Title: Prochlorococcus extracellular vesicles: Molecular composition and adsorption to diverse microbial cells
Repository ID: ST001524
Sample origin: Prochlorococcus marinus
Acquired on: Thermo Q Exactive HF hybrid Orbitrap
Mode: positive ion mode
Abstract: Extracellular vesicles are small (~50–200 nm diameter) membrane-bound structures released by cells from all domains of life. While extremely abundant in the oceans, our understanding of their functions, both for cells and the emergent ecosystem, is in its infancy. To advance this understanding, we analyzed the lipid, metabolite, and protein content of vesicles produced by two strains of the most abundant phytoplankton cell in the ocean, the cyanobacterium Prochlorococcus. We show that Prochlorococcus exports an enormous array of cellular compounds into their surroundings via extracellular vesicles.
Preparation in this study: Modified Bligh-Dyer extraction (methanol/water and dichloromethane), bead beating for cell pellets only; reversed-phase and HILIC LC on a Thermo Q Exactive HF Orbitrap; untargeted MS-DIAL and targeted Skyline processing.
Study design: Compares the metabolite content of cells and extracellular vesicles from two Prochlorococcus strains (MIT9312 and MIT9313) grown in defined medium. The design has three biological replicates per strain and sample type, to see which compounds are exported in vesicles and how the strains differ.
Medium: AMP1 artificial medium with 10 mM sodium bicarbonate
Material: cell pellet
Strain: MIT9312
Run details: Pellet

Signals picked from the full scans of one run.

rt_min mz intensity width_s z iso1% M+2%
8.10 194.048 8.1e4 28 - - -
8.10 217.119 7.3e4 67 - - -
8.10 273.147 6.5e4 134 - - -
8.10 143.048 5.9e4 76 - - -
8.12 105.066 9.6e4 114 - - -
8.12 141.547 7.3e4 110 - - -
8.12 256.059 5.9e4 31 - - -
8.12 319.042 5.4e4 20 - - -
8.13 178.072 4.2e5 13 - - -
8.13 163.033 1.8e5 37 - - -
8.13 178.098 1.2e5 91 - - -
8.13 432.238 5.8e4 38 - - -
8.15 587.453 1.8e5 190 - - -
8.15 143.120 1.6e5 50 - - -
8.15 199.041 1.2e5 33 - - -
8.15 143.114 9.9e4 135 - - -
8.16 139.050 2.0e5 18 - - -
8.16 479.188 1.1e5 23 - - -
8.16 102.075 7.4e4 114 - - -
8.18 165.062 2.1e5 35 - - -
8.19 120.973 1.0e5 29 - - -
8.19 82.014 1.0e5 64 - - -
8.21 105.074 1.4e5 122 - - -
8.21 143.067 7.0e4 48 - - -
8.21 194.059 5.5e4 44 - - -
8.22 275.091 3.2e5 53 1 17 -
8.22 165.071 2.4e5 84 - - -
8.22 122.007 1.8e5 40 - - -
8.22 166.083 1.0e5 44 - - -
8.22 219.989 1.0e5 26 - - -
8.22 207.059 7.4e4 34 - - -
8.22 191.111 6.4e4 88 - - -
8.24 124.041 3.3e5 88 - - -
8.24 181.031 2.6e5 33 - - -
8.24 179.054 1.6e5 58 - - -
8.24 206.025 8.7e4 32 - - -
8.24 212.033 8.5e4 43 - - -
8.24 130.065 5.8e4 174 - - -
8.26 103.098 1.0e5 86 - - -
8.26 161.999 7.0e4 36 - - -
